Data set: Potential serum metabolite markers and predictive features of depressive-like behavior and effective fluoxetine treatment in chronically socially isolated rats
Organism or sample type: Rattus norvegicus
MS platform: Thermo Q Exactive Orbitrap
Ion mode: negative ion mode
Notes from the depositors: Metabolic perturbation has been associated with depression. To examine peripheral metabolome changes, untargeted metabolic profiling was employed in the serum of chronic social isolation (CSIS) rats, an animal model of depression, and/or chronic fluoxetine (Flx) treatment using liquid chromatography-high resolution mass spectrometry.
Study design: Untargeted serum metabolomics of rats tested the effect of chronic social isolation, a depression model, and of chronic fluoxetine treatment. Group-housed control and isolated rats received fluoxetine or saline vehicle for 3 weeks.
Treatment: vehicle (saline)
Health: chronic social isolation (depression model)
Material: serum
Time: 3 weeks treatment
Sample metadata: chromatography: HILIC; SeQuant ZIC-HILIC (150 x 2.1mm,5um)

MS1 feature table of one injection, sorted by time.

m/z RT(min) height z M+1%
788.5818 8.49 5.3e4 1 45
157.0127 8.49 4.3e4 - -
92.0351 8.55 5.2e5 - -
560.2630 8.55 4.0e5 1 29
248.1140 8.55 3.1e5 - -
764.5817 8.55 2.7e5 - -
239.0776 8.55 2.3e5 - -
189.0711 8.55 1.4e5 - -
428.1770 8.55 9.4e4 - -
299.0982 8.55 8.6e4 - -
329.1086 8.55 8.4e4 - -
315.0723 8.55 7.8e4 - -
85.0297 8.55 5.0e4 - -
102.9499 8.55 2.5e4 - -
180.8796 8.55 2.4e4 - -
235.9263 8.55 2.1e4 - -
236.1055 8.55 1.6e4 - -
118.0173 8.55 1.4e4 - -
77.0157 8.55 1.3e4 - -
232.1194 8.55 1.3e4 - -
315.0932 8.60 5.0e5 1 9
75.0089 8.60 4.7e5 - -
310.1508 8.60 4.3e5 - -
285.0826 8.60 3.0e5 1 7
144.1041 8.60 2.6e5 - -
188.0936 8.60 2.2e5 - -
157.0992 8.60 2.1e5 - -
86.0001 8.60 2.0e5 - -
275.0540 8.60 1.6e5 - -
245.0434 8.60 1.5e5 - -
144.0466 8.60 1.2e5 - -
112.0525 8.60 1.1e5 - -
144.0314 8.60 9.0e4 - -
308.9962 8.60 7.9e4 - -
267.0722 8.60 6.9e4 - -
133.0519 8.60 6.6e4 - -
172.0260 8.60 6.0e4 - -
874.5449 8.60 5.9e4 1 45
162.0500 8.60 5.3e4 - -
135.0354 8.60 5.2e4 - -
130.9312 8.60 5.2e4 - -
131.0474 8.60 4.7e4 - -
204.1247 8.60 4.5e4 - -
120.0137 8.60 4.5e4 - -
114.0210 8.60 4.4e4 - -
73.0296 8.60 4.4e4 - -
277.0510 8.60 4.2e4 - -
262.1294 8.60 4.2e4 - -
292.1402 8.60 3.8e4 - -
259.0489 8.60 3.4e4 - -
265.1480 8.60 3.3e4 - -
191.0204 8.60 2.9e4 - -
294.1791 8.60 2.8e4 - -
221.0672 8.60 2.6e4 - -
210.0706 8.60 2.6e4 - -
125.0256 8.60 2.5e4 - -
232.0466 8.60 2.3e4 - -
127.0162 8.60 2.3e4 - -
78.9862 8.60 2.2e4 - -
135.0247 8.60 2.2e4 - -
309.1191 8.60 2.2e4 - -
137.9877 8.60 2.2e4 - -
118.0524 8.60 1.9e4 - -
180.9004 8.60 1.5e4 - -
95.0147 8.60 1.5e4 - -
171.0673 8.60 1.5e4 - -
140.0114 8.65 4.2e5 - -
231.9319 8.65 3.4e5 - -
117.0207 8.65 3.3e5 - -
225.0246 8.65 2.1e5 - -
116.9299 8.65 1.6e5 - -
161.0102 8.65 9.0e4 - -
89.0158 8.65 6.7e4 - -
89.0337 8.65 6.6e4 - -
433.2359 8.65 5.5e4 - -
162.8950 8.65 5.2e4 - -
338.0900 8.65 5.2e4 - -
116.0366 8.65 4.5e4 - -
159.0672 8.65 3.5e4 - -
80.9172 8.65 3.5e4 - -
88.0046 8.65 3.3e4 - -
221.0129 8.65 2.2e4 - -
82.0303 8.65 2.1e4 - -
82.9464 8.65 2.0e4 - -
129.0570 8.71 4.1e5 - -
118.9054 8.71 2.0e5 - -
116.9085 8.71 1.8e5 - -
66.0097 8.71 9.1e4 - -
340.9601 8.71 7.3e4 - -
293.0489 8.71 5.2e4 - -
160.8980 8.71 5.0e4 - -
775.3415 8.71 3.2e4 - -
192.9294 8.71 2.7e4 - -
205.0360 8.71 2.7e4 - -
84.9912 8.71 2.6e4 - -
191.0569 8.71 2.5e4 - -
134.0189 8.71 2.4e4 - -
116.0730 8.71 2.3e4 - -
208.0549 8.71 2.0e4 - -
126.0322 8.71 1.8e4 - -
300.0393 8.76 4.4e5 1 9
306.9993 8.76 1.0e5 - -
342.9572 8.76 6.7e4 - -
96.0100 8.76 5.6e4 - -
128.9609 8.76 2.6e4 - -
173.0827 8.76 1.8e4 - -
221.1547 8.76 1.7e4 - -
172.0988 8.76 1.4e4 - -
276.0174 8.82 4.6e5 - -
71.0139 8.82 4.3e5 - -
855.6601 8.82 4.3e5 1 48
175.0368 8.82 1.6e5 - -
293.1757 8.82 1.3e5 - -
89.0031 8.82 9.1e4 - -
89.0478 8.82 8.5e4 - -
89.0295 8.82 8.3e4 - -
132.0315 8.82 8.1e4 - -
497.0756 8.82 7.2e4 - -
151.0411 8.82 3.8e4 - -
230.0122 8.82 3.3e4 - -
201.0234 8.82 2.0e4 - -
775.5973 8.88 2.3e5 - -
182.0137 8.88 1.9e5 - -
829.6440 8.88 1.7e5 - -
182.9976 8.88 1.7e5 - -
831.6598 8.88 1.2e5 - -
190.1093 8.88 1.0e5 - -
845.6752 8.88 5.9e4 - -
138.0320 8.93 3.2e4 - -
93.0102 8.93 2.6e4 - -
516.2670 8.99 4.2e5 - -
117.0570 8.99 2.1e5 - -
172.9934 8.99 1.1e5 - -
89.0022 8.99 7.7e4 - -
143.0711 8.99 7.2e4 - -
198.0236 8.99 6.2e4 - -
146.0469 8.99 3.4e4 - -
652.4562 9.04 3.1e5 - -
152.9874 9.04 1.5e5 - -
180.0344 9.04 1.4e5 - -
596.3934 9.10 4.6e5 - -
612.3884 9.10 3.2e5 - -
632.3576 9.10 2.4e5 1 28
65.3710 9.10 8.8e4 - -
163.0622 9.10 8.3e4 - -
158.0469 9.10 6.6e4 - -
62.8169 9.15 3.1e5 - -
608.3572 9.15 2.3e5 - -
60.0377 9.15 2.3e5 - -
63.0408 9.15 1.9e5 - -
62.9287 9.15 1.5e5 - -
610.3722 9.15 1.5e5 - -
744.3930 9.15 1.1e5 - -
279.2327 9.15 6.5e4 - -
60.1491 9.15 5.2e4 - -
258.0565 9.15 3.2e4 - -
135.0860 9.21 2.5e5 - -
328.1070 9.21 2.0e5 - -
562.3158 9.21 2.0e5 - -
552.3309 9.21 1.6e5 1 32
90.0313 9.21 4.3e4 - -
92.9756 9.21 3.1e4 - -
185.1189 9.21 2.4e4 - -
720.3937 9.26 2.8e5 - -
255.2329 9.26 2.5e5 - -
154.0586 9.26 2.5e5 - -
544.3182 9.26 2.5e5 - -
61.5910 9.26 1.5e5 - -
60.2616 9.26 9.4e4 - -
630.3417 9.26 6.0e4 - -
144.0677 9.26 3.4e4 - -
452.2781 9.32 4.7e5 - -
578.3016 9.32 4.4e5 1 30
466.2932 9.32 3.0e5 - -
478.2936 9.32 2.6e5 - -
712.3637 9.32 2.5e5 - -
134.8958 9.32 2.4e5 - -
144.0312 9.32 8.7e4 - -
89.0163 9.32 6.0e4 - -
524.2992 9.32 4.2e4 - -
138.8613 9.32 3.8e4 - -
544.3352 9.37 2.8e5 - -
378.2413 9.37 2.6e5 - -
104.0445 9.37 2.9e4 - -
285.0613 9.43 2.1e5 - -
380.2571 9.43 1.1e5 - -
172.8433 9.43 8.9e4 - -
215.0505 9.48 4.4e5 - -
215.0566 9.48 3.0e5 - -
321.0385 9.48 2.7e5 - -
374.0420 9.48 2.3e5 - -
700.1702 9.48 6.9e4 - -
165.0412 9.54 4.8e5 - -
217.0160 9.54 3.9e5 - -
85.0299 9.54 3.9e5 - -
343.8916 9.54 3.6e5 - -
323.0363 9.54 2.6e5 - -
537.0458 9.54 2.3e5 - -
114.0289 9.54 2.1e5 - -
95.0146 9.54 1.9e5 - -
125.0255 9.54 1.9e5 - -
216.9443 9.54 1.6e5 - -
91.9742 9.54 1.2e5 - -
126.8823 9.54 8.2e4 - -
289.0691 9.59 4.8e5 - -
136.8927 9.59 1.9e5 - -
268.0362 9.59 1.5e5 - -
135.8959 9.59 8.2e4 - -
146.0834 9.65 4.8e5 - -
292.1403 9.65 2.3e5 - -
214.9517 9.65 2.1e5 - -
197.0226 9.65 1.9e5 - -
209.0679 9.65 1.6e5 - -
205.8402 9.70 4.9e5 - -
127.8715 9.70 4.2e5 - -
207.8376 9.70 3.9e5 - -
130.0885 9.70 3.6e5 - -
203.7996 9.70 3.6e5 - -
82.9723 9.70 3.3e5 - -
349.0022 9.70 2.4e5 - -
153.8696 9.70 1.9e5 - -
173.9982 9.70 1.7e5 - -
221.9027 9.70 1.6e5 - -
159.8461 9.70 1.6e5 - -
328.1169 9.70 1.5e5 - -
155.8668 9.70 1.4e5 - -
96.9230 9.70 1.0e5 - -
170.8341 9.70 8.7e4 - -
213.0174 9.70 8.5e4 - -
192.0520 9.70 7.9e4 - -
168.8371 9.70 7.6e4 - -
158.0832 9.70 7.3e4 - -
84.9517 9.70 7.0e4 - -
248.9796 9.75 5.0e5 - -
301.9824 9.75 4.9e5 - -
123.9505 9.75 4.9e5 - -
303.9793 9.75 4.2e5 - -
125.9476 9.75 4.0e5 - -
462.9891 9.75 3.9e5 - -
356.9826 9.75 3.8e5 - -
250.9763 9.75 3.7e5 - -
464.9860 9.75 3.6e5 - -
246.9824 9.75 3.5e5 - -
108.9210 9.75 3.0e5 - -
106.9240 9.75 2.7e5 - -
199.9712 9.75 2.5e5 - -
313.0972 9.75 2.4e5 - -
460.9917 9.75 2.3e5 - -
515.9921 9.75 2.1e5 - -
160.8362 9.75 2.1e5 - -
517.9885 9.75 2.1e5 - -
82.9545 9.75 2.0e5 - -
354.9864 9.75 2.0e5 - -
407.9880 9.75 1.6e5 - -
127.9447 9.75 1.4e5 - -
305.9768 9.75 1.2e5 - -
519.9858 9.75 1.0e5 - -
311.0438 9.75 6.7e4 - -
134.8662 9.81 4.7e5 - -
253.8270 9.81 1.4e5 - -
217.1198 9.81 9.6e4 - -
138.8613 9.81 5.9e4 - -
341.8944 9.86 4.3e5 - -
219.8458 9.86 3.9e5 - -
303.9207 9.86 3.3e5 - -
221.8427 9.86 2.6e5 - -
202.1091 9.86 1.9e5 - -
227.1043 9.86 1.4e5 - -
256.8220 9.86 1.3e5 - -
172.8311 9.86 5.5e4 - -
116.0366 9.86 4.6e4 - -
75.0089 9.92 4.8e5 - -
86.0001 9.92 2.6e5 - -
540.3303 9.92 2.6e5 1 31
102.9579 9.92 1.6e5 - -
137.0255 9.92 7.9e4 - -
144.0465 9.92 4.8e4 - -
190.9292 9.97 2.1e5 - -
89.0222 10.02 4.5e5 - -
248.0540 10.02 4.1e5 - -
188.0935 10.02 3.4e5 - -
145.0153 10.02 1.7e5 - -
243.0551 10.02 7.9e4 - -
319.9839 10.02 6.7e4 - -
179.0351 10.02 3.2e4 - -
225.0802 10.08 2.6e5 - -
225.1503 10.08 2.4e5 - -
97.0303 10.08 2.2e5 - -
99.0461 10.08 1.9e5 - -
179.1195 10.08 1.7e5 - -
129.0681 10.08 1.6e5 - -
217.0378 10.08 1.6e5 - -
60.0170 10.08 1.4e5 - -
102.0571 10.08 1.2e5 - -
87.0457 10.08 1.2e5 - -
178.0517 10.08 9.6e4 - -
243.1349 10.08 9.5e4 - -
255.0721 10.08 8.7e4 - -
311.1097 10.08 8.1e4 - -
179.0806 10.08 8.0e4 - -
120.9025 10.08 6.3e4 - -
133.0518 10.08 6.0e4 - -
205.0360 10.08 5.3e4 - -
195.0516 10.08 5.0e4 - -
566.3460 10.08 4.6e4 - -
129.0570 10.13 5.2e5 - -
83.0142 10.13 4.5e5 - -
73.0296 10.13 3.5e5 - -
115.0413 10.13 3.3e5 - -
99.0097 10.13 2.8e5 - -
107.0361 10.13 2.7e5 - -
267.0717 10.13 2.6e5 - -
367.1051 10.13 2.4e5 - -
293.0489 10.13 2.2e5 - -
89.0026 10.13 1.7e5 - -
306.9991 10.13 1.6e5 - -
221.0307 10.13 1.3e5 - -
300.0758 10.13 1.3e5 - -
81.0349 10.13 1.1e5 - -
89.0336 10.13 1.0e5 - -
132.0314 10.13 1.0e5 - -
135.0347 10.13 9.7e4 - -
89.0482 10.13 9.1e4 - -
124.0086 10.13 8.7e4 - -
82.0302 10.13 8.4e4 - -
198.0236 10.13 8.3e4 - -
366.1092 10.13 7.6e4 - -
457.2359 10.13 7.3e4 - -
646.5231 10.13 7.1e4 - -
118.0524 10.13 6.4e4 - -
310.0966 10.13 6.3e4 - -
309.1193 10.13 5.0e4 - -
90.0195 10.13 4.1e4 - -
223.0463 10.18 3.7e5 - -
72.9932 10.18 1.7e5 - -
129.0206 10.18 1.6e5 - -
308.9964 10.18 1.1e5 - -
145.0517 10.18 1.0e5 - -
163.0260 10.18 9.3e4 - -
219.0151 10.18 6.3e4 - -
141.0204 10.18 5.7e4 - -
111.0101 10.18 3.5e4 - -
302.0728 10.24 4.6e5 - -
117.0206 10.24 3.7e5 - -
128.9342 10.24 3.0e5 - -
285.0827 10.24 2.9e5 - -
259.9861 10.24 1.5e5 - -
131.0474 10.24 1.2e5 - -
115.0050 10.24 1.0e5 - -
342.9569 10.24 9.5e4 - -
340.9600 10.24 8.3e4 - -
329.1089 10.24 7.7e4 - -
221.0671 10.24 6.9e4 - -
253.0565 10.24 6.2e4 - -
130.9312 10.24 6.0e4 - -
159.0308 10.24 5.1e4 - -
163.0622 10.24 4.2e4 - -
147.0310 10.29 3.6e5 - -
102.9579 10.29 1.4e5 - -
120.0137 10.29 1.0e5 - -
96.0099 10.29 7.2e4 - -
160.8978 10.29 6.5e4 - -
104.9550 10.29 5.2e4 - -
156.0677 10.29 4.6e4 - -
135.9721 10.29 4.5e4 - -
172.9586 10.29 4.4e4 - -
568.3623 10.29 4.3e4 - -
103.0047 10.29 3.9e4 - -
88.0046 10.29 3.6e4 - -
588.3306 10.29 3.4e4 - -
129.9769 10.29 2.9e4 - -
164.8919 10.29 2.9e4 - -
154.9485 10.29 2.3e4 - -
124.0164 10.29 1.8e4 - -
155.8752 10.35 2.3e5 - -
140.9872 10.35 1.1e5 - -
157.8730 10.35 1.0e5 - -
66.0097 10.35 9.0e4 - -
92.9287 10.35 6.0e4 - -
119.9483 10.35 4.1e4 - -
94.9258 10.35 3.8e4 - -
159.8705 10.35 2.9e4 - -
256.0861 10.35 2.3e4 - -
118.0061 10.35 1.7e4 - -
157.0126 10.40 1.1e5 - -
130.0521 10.40 9.9e4 - -
158.8477 10.40 5.5e4 - -
208.9350 10.40 4.7e4 - -
174.0416 10.40 3.8e4 - -
146.9841 10.40 3.0e4 - -
221.9033 10.40 2.7e4 - -
114.0209 10.40 2.5e4 - -
138.0319 10.40 2.4e4 - -
163.9092 10.40 2.4e4 - -
210.9320 10.40 2.2e4 - -
127.0048 10.40 1.8e4 - -
82.9464 10.40 1.6e4 - -
102.0206 10.40 1.4e4 - -
84.9436 10.40 1.1e4 - -
187.9425 10.46 4.0e5 - -
